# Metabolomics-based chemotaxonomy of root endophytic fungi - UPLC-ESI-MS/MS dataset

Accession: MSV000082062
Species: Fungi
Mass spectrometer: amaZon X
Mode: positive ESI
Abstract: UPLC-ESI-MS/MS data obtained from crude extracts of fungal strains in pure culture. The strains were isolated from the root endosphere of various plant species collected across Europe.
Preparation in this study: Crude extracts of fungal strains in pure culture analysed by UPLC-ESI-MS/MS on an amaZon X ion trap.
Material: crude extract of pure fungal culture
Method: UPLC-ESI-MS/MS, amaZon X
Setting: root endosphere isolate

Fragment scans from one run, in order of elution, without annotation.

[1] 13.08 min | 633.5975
318.1290:30 335.0318:30 350.9595:24 405.1156:21 425.0226:30 601.1208:100 601.2671:35 602.1305:69 602.3309:19 613.2903:28 614.5590:28 615.1902:21 616.5182:42 631.4034:22

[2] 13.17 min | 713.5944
428.9642:42 429.9509:11 431.0384:21 433.1566:17 456.9264:46 457.9848:12 501.2074:16 651.3649:24 652.3590:17 653.3519:100 654.2391:27 654.4119:12 693.3932:12 711.5824:9

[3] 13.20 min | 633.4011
230.9907:22 288.9905:21 339.1161:17 353.2456:24 374.9906:18 390.3966:22 522.3265:21 585.1044:20 585.9390:17 590.4266:16 601.2230:100 613.4170:41 615.5068:35 631.3505:100

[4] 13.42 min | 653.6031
210.0807:11 226.9236:13 267.9330:11 283.1281:100 297.0633:17 313.0917:12 314.9229:11 331.9629:33 524.2092:10 589.2415:87 590.3074:21 615.2949:47 634.2885:12 651.4595:12

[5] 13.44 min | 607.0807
188.9142:25 214.9409:16 215.9113:49 216.9215:100 226.9754:18 244.9781:20 287.0505:19 296.8851:26 315.0080:40 331.9056:42 442.8261:17 447.1213:19 523.1940:22 587.3088:16

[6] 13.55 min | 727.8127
311.0755:4 312.9298:4 470.9557:53 472.0453:15 487.7827:4 490.1160:4 509.1501:4 581.4281:4 592.0472:4 619.4283:4 645.2332:5 667.3801:100 668.3373:22 710.3168:4

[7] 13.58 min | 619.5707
299.0531:8 309.1345:100 309.3065:15 310.1576:19 389.1166:9 412.9908:7 436.9572:10 459.0570:16 491.1797:10 537.0850:11 573.3033:7 589.3104:8 603.2941:7 617.3691:16

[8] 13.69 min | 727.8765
353.0086:40 389.2454:42 449.0746:39 458.8659:48 471.0823:47 471.9904:36 483.0225:53 585.4282:52 611.2720:48 660.3705:40 667.2599:100 668.3339:63 709.4414:52 716.7406:45

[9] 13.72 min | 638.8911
283.1144:77 284.1506:18 297.0222:4 309.1306:4 311.1719:100 312.1344:27 352.8344:5 363.0841:6 397.2406:4 467.1780:5 573.3774:9 596.8342:4 610.2720:4 636.5148:15

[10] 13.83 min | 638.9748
283.0554:74 284.2092:44 310.3268:26 311.1595:100 355.1472:23 370.9666:26 376.2403:28 427.1792:24 494.4284:25 555.9280:23 619.4778:31 623.2410:41 636.4488:77 636.7079:67

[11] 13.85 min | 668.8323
283.2193:45 311.0933:31 312.1488:28 383.3029:33 463.1809:24 507.1155:19 537.3181:100 563.3059:26 582.2411:21 608.6158:20 622.3656:21 625.5531:23 631.3490:36 633.8364:26

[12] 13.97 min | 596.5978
265.9587:21 313.2719:22 328.9924:24 382.8586:33 431.0217:18 512.2810:18 515.3350:36 523.3137:100 529.2092:24 535.2066:21 548.2405:24 552.3970:19 563.7339:18 594.4291:25

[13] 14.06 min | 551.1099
251.1155:4 296.1711:7 298.2486:100 299.0726:21 299.3058:13 311.1157:16 392.9667:9 403.0571:5 437.0839:7 446.0844:5 468.1781:9 473.0541:6 483.1776:4 505.0848:7

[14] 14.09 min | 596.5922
227.1024:100 247.0221:15 293.0532:18 312.1194:21 313.0841:13 332.1154:13 335.1022:31 424.4280:13 438.0272:14 453.1155:13 561.1748:52 562.1716:45 579.3242:35 594.2410:26

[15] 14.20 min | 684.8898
248.2175:4 264.8911:6 293.8662:6 341.0651:12 385.0865:8 415.0779:25 513.2610:9 517.2112:4 579.3682:6 623.2964:7 640.4520:5 667.4319:100 668.3290:18 668.5070:16

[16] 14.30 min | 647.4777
262.0219:11 290.9592:13 345.2090:12 393.0373:22 415.0220:19 460.1250:32 475.1610:34 477.2551:15 503.3337:15 515.2188:25 603.3693:23 628.6021:17 629.4045:21 645.5009:100

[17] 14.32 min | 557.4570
257.0842:19 282.3030:16 295.2403:16 305.1467:37 328.0543:21 371.0364:86 385.1472:20 427.1781:17 431.1138:100 432.0083:35 520.6158:19 539.0227:32 539.3564:36 555.2549:57

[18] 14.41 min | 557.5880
232.9592:52 283.1158:46 295.0532:46 314.9595:74 328.0218:60 371.1270:100 371.9279:66 456.1783:59 498.1210:56 538.3406:42 539.3656:56 540.2094:46 541.1796:86 555.3342:48

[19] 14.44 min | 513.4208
257.2089:29 283.1635:33 326.7722:51 327.0715:54 328.0847:92 328.8037:80 399.1781:35 429.3033:28 429.7984:88 471.2165:53 494.2727:73 494.7791:100 497.1616:62 511.3029:66

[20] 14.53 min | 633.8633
283.0826:90 322.8664:59 461.2097:40 475.3044:39 489.1379:57 491.1470:44 503.2204:62 522.4879:64 535.1471:38 551.0553:38 552.0705:100 587.5446:61 613.2165:75 615.4704:41

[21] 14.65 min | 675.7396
284.9345:10 388.9874:100 390.0926:6 418.9818:56 419.9443:12 425.9792:6 459.0403:6 541.2448:83 542.2268:40 569.9280:7 645.5084:15 657.3531:51 658.4460:8 672.4028:7

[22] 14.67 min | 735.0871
385.1066:25 386.0971:6 501.2393:72 502.2533:25 515.2872:4 517.2441:5 518.1621:4 519.2206:52 520.2432:13 533.2014:4 652.6790:4 653.3268:100 654.3137:26 655.3265:5

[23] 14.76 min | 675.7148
225.1155:31 284.9616:35 336.0156:65 388.9850:100 418.9501:48 467.1781:34 489.1656:30 541.0819:57 541.2830:66 542.3098:35 545.3341:32 605.5225:38 628.6522:56 657.3576:82

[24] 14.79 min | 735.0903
386.0701:36 501.1303:75 502.2150:100 503.1157:30 518.9686:32 520.2295:38 564.5861:46 653.2501:60 654.0093:59 654.2437:70 654.3922:31 656.3806:40 691.8345:32 732.4889:34

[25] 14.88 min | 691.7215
309.0774:37 349.9593:37 391.2204:37 396.8968:44 404.9432:46 407.9286:36 475.1781:43 489.2854:52 516.3005:72 563.1973:57 625.4594:100 685.3359:68 686.4718:57 689.4339:70

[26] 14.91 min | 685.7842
405.1034:31 513.0848:25 515.3517:100 521.3032:72 548.1757:35 627.3683:61 640.1755:59 640.3097:28 653.3670:77 654.2644:46 664.5806:30 667.5639:50 668.3899:67 683.4539:25

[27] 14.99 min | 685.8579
241.1155:21 299.0530:17 385.0849:33 419.1489:59 429.8650:12 444.8339:10 449.1799:27 640.3085:100 665.5399:53 665.8398:65 668.4982:41 669.3357:17 683.2714:18 683.5015:9

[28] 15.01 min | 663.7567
495.1572:34 496.1684:14 551.2581:93 552.1991:33 607.3013:100 608.2532:31

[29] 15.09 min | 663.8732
495.1440:30 496.1495:19 551.2455:91 551.8157:3 552.2170:28 607.3041:100 608.2736:28

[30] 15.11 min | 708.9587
551.3628:4 552.2612:3 607.3405:38 608.3433:20 663.3969:100 663.5994:11 664.3287:42
